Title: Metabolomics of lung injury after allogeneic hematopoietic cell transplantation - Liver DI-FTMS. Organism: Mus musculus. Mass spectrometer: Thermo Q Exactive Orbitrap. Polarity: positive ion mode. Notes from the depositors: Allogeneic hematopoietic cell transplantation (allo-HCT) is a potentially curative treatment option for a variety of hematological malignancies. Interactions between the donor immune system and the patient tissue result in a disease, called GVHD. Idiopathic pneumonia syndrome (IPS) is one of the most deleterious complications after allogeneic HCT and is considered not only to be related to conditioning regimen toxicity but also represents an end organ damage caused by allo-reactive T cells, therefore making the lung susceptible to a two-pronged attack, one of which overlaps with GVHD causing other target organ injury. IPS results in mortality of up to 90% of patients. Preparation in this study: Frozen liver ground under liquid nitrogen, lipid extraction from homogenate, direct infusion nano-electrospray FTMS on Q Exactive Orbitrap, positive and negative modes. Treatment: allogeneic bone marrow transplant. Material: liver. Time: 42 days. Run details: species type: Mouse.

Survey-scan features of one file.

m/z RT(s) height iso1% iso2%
883.807 218 3.2e6 - -
844.739 218 3.1e6 - -
763.587 218 3.1e6 68 81
854.790 218 3.1e6 - -
369.352 218 3.0e6 - -
788.590 218 2.8e6 - -
864.824 218 2.8e6 - -
924.801 218 2.6e6 - -
905.817 218 2.3e6 81 87
906.830 218 2.2e6 91 -
859.798 218 2.2e6 - -
869.742 218 1.9e6 - -
813.593 218 1.7e6 - -
897.872 218 1.7e6 82 75
820.739 218 1.7e6 - -
910.837 218 1.6e6 83 -
817.624 218 1.5e6 - -
818.627 218 1.5e6 - -
948.801 218 1.5e6 63 67
913.845 218 1.3e6 - -
913.854 218 1.2e6 - -
902.394 218 1.2e6 64 -
792.553 218 1.2e6 61 47
818.610 218 1.2e6 81 -
816.603 218 1.2e6 - -
905.808 218 1.1e6 - -
908.782 218 1.0e6 - -
892.739 218 1.0e6 84 -
786.505 218 9.9e5 - -
773.629 218 9.9e5 - -
891.834 218 9.2e5 - -
822.746 218 8.7e5 77 85
937.753 218 8.5e5 - -
772.549 218 8.1e5 - -
733.557 218 8.1e5 - -
798.641 218 8.0e5 - -
824.648 218 7.6e5 72 -
822.623 218 7.5e5 - -
777.642 218 7.3e5 - -
918.862 218 7.2e5 - -
